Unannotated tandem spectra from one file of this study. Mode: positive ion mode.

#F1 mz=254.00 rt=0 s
intense [above 20% of base peak]: m/z 183.0063 / 197.0117 / 198.0078 / 208.0198 / 208.9977 / 212.0168 / 226.0115 / 236.0511 / 237.0400
moderate [5-20%]: m/z 100.0370 / 139.9984 / 141.0541 / 142.0434 / 153.9996 / 155.0333 / 156.0403 / 157.0741 / 158.0482 / 162.0197 / 166.1002 / 170.0056 / 172.0520 / 180.0171 / 181.0160 / 182.0933 / 184.0886 / 196.0520 / 210.0069 / 211.0266 / 218.1562 / 225.0109 / 239.0774
faint [below 5%]: m/z 98.0181 / 192.0300 / 193.0014 / 194.0115

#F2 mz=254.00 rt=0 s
intense [above 20% of base peak]: m/z 183.0121 / 197.0164 / 198.0074 / 208.0167 / 208.9970 / 212.0154 / 226.0101 / 236.0593 / 237.0487
moderate [5-20%]: m/z 100.0367 / 139.9932 / 140.9978 / 153.9984 / 155.1032 / 156.0436 / 157.0792 / 162.0192 / 166.1064 / 170.0024 / 172.0516 / 180.0173 / 181.0188 / 184.0927 / 196.0525 / 210.0135 / 211.0218 / 218.1547 / 224.9926 / 239.0800
faint [below 5%]: m/z 98.0180 / 142.0461 / 158.0484 / 182.1018 / 192.0275 / 192.9962 / 194.0205

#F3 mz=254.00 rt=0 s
intense [above 20% of base peak]: m/z 155.0193 / 183.0103 / 197.0086 / 198.0030 / 208.0114 / 208.9954 / 212.0068 / 226.0104 / 236.0569 / 237.0420
moderate [5-20%]: m/z 100.0296 / 140.0663 / 140.9955 / 153.9966 / 156.0429 / 157.0777 / 162.0195 / 166.0978 / 170.0029 / 172.0469 / 180.0121 / 181.0090 / 184.0913 / 192.9933 / 194.0317 / 196.0534 / 210.0101 / 211.0164 / 218.1540 / 224.9944 / 239.0791
faint [below 5%]: m/z 98.0202 / 142.0478 / 158.0389 / 182.0948 / 192.0254

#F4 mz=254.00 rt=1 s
intense [above 20% of base peak]: m/z 155.0217 / 183.0132 / 197.0066 / 198.0053 / 208.0184 / 209.0007 / 212.0072 / 226.0119 / 236.0537 / 237.0401
moderate [5-20%]: m/z 100.0325 / 140.0663 / 154.0040 / 156.0445 / 157.0539 / 158.1056 / 162.0269 / 166.0871 / 170.0130 / 172.0489 / 180.0087 / 181.0059 / 184.0882 / 192.9943 / 194.0257 / 195.9854 / 210.0079 / 211.0162 / 218.1655 / 224.9933 / 239.0853
faint [below 5%]: m/z 98.0157 / 140.9951 / 142.0435 / 182.0876 / 192.0340

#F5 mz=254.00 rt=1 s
intense [above 20% of base peak]: m/z 155.0242 / 183.0096 / 197.0031 / 198.0025 / 208.0108 / 208.9993 / 212.0091 / 226.0142 / 236.0521 / 237.0313
moderate [5-20%]: m/z 100.0299 / 140.0585 / 142.0686 / 154.0026 / 156.0342 / 157.0524 / 158.0374 / 162.0275 / 166.0896 / 170.0132 / 172.0396 / 180.0265 / 181.0171 / 182.0575 / 184.0904 / 192.9896 / 194.0252 / 196.0060 / 210.0094 / 211.0171 / 218.1641 / 225.0317 / 239.0848
faint [below 5%]: m/z 98.0198 / 140.9913 / 192.0330

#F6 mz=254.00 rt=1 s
intense [above 20% of base peak]: m/z 155.0286 / 183.0099 / 197.0015 / 197.9999 / 208.0167 / 209.0038 / 212.0115 / 226.0139 / 236.0651 / 237.0396
moderate [5-20%]: m/z 100.0281 / 139.9952 / 142.0547 / 154.0036 / 156.0384 / 157.0602 / 158.0388 / 162.0312 / 166.0916 / 170.0206 / 172.0439 / 180.0246 / 181.0170 / 182.0799 / 184.0922 / 192.9946 / 194.0166 / 196.0099 / 210.0058 / 211.0244 / 218.1546 / 225.0354 / 239.0871
faint [below 5%]: m/z 98.0309 / 140.9857 / 192.0334

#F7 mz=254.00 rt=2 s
intense [above 20% of base peak]: m/z 183.0126 / 197.0083 / 198.0039 / 208.0162 / 208.9958 / 212.0107 / 226.0105 / 236.0621 / 237.0327
moderate [5-20%]: m/z 100.0205 / 139.9872 / 142.0318 / 154.0110 / 155.0272 / 156.0462 / 157.0816 / 162.1183 / 166.0847 / 170.0208 / 172.0373 / 180.0202 / 181.0201 / 182.0863 / 184.0902 / 192.9918 / 194.0129 / 196.0118 / 210.0005 / 211.0211 / 218.1444 / 225.0322 / 239.0880
faint [below 5%]: m/z 98.1030 / 141.0345 / 158.0410 / 185.9815

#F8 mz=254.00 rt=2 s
intense [above 20% of base peak]: m/z 183.0074 / 197.0022 / 197.9977 / 208.0196 / 208.9966 / 212.0087 / 226.0023 / 236.0537 / 237.0310
moderate [5-20%]: m/z 100.0183 / 139.9845 / 142.0416 / 154.0105 / 155.0179 / 156.0140 / 157.0585 / 162.0118 / 166.1006 / 170.0108 / 172.0446 / 181.0183 / 184.0167 / 194.0050 / 195.9951 / 209.9985 / 211.1062 / 218.0780 / 224.9913 / 239.0748
faint [below 5%]: m/z 98.0908 / 126.0408 / 141.0549 / 158.0227 / 180.0103 / 182.0844 / 192.9927

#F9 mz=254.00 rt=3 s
intense [above 20% of base peak]: m/z 183.0042 / 196.9976 / 197.9992 / 208.0238 / 208.9979 / 212.0153 / 226.0062 / 236.0576 / 237.0323
moderate [5-20%]: m/z 100.0195 / 139.9790 / 141.0676 / 142.0456 / 154.0060 / 155.0208 / 156.0154 / 157.0709 / 158.0149 / 162.1003 / 166.0960 / 170.0184 / 172.0455 / 180.0111 / 181.0194 / 182.0970 / 184.0191 / 192.9625 / 194.0058 / 196.0031 / 209.9940 / 211.0360 / 218.0697 / 224.9923 / 239.0771
faint [below 5%]: m/z 83.9954 / 126.0415

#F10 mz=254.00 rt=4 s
intense [above 20% of base peak]: m/z 183.0158 / 197.0048 / 198.0091 / 208.0299 / 209.0130 / 212.0177 / 226.0156 / 236.0690 / 237.0398
moderate [5-20%]: m/z 100.0368 / 139.9911 / 141.9964 / 154.0107 / 155.0273 / 156.0064 / 157.0570 / 158.1243 / 162.1167 / 166.1053 / 170.0302 / 172.0529 / 180.0045 / 181.0402 / 182.0835 / 184.0152 / 194.0404 / 196.0005 / 210.0077 / 211.0259 / 218.0840 / 225.0410 / 239.0843
faint [below 5%]: m/z 84.0171 / 141.0363 / 169.0227 / 192.9750

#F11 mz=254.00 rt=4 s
intense [above 20% of base peak]: m/z 253.9986
moderate [5-20%]: m/z 198.0156 / 226.0228 / 236.0643 / 237.0450
faint [below 5%]: m/z 100.0424 / 139.9926 / 141.0375 / 141.9958 / 154.0110 / 155.0428 / 156.0155 / 157.0658 / 158.1159 / 162.0354 / 166.1022 / 169.0343 / 170.0325 / 172.0531 / 180.0946 / 181.0417 / 182.0673 / 183.0158 / 184.0908 / 192.9841 / 194.0321 / 196.0051 / 197.0081 / 208.0322 / 209.0145 / 210.0233 / 211.0285 / 212.0158 / 218.1587 / 225.0410 / 239.0911

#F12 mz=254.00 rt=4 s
intense [above 20% of base peak]: m/z 253.9982
moderate [5-20%]: m/z 198.0141 / 226.0176 / 236.0631 / 237.0458
faint [below 5%]: m/z 84.0959 / 100.0450 / 139.9934 / 140.9852 / 141.9958 / 154.0075 / 155.0309 / 156.0038 / 157.0670 / 158.1099 / 162.0365 / 166.0510 / 170.0353 / 172.0482 / 180.0126 / 181.0417 / 182.0677 / 183.0172 / 184.0894 / 192.9826 / 194.0222 / 196.0040 / 197.0119 / 208.0320 / 209.0146 / 210.0385 / 211.0243 / 212.0164 / 218.1584 / 225.0365 / 239.0958

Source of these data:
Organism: Xenorhabdus nematophila
Acquired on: LTQ Velos
Method: LTQ Velos LC-MS/MS
Data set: desferrioxamine Xenorhabdus
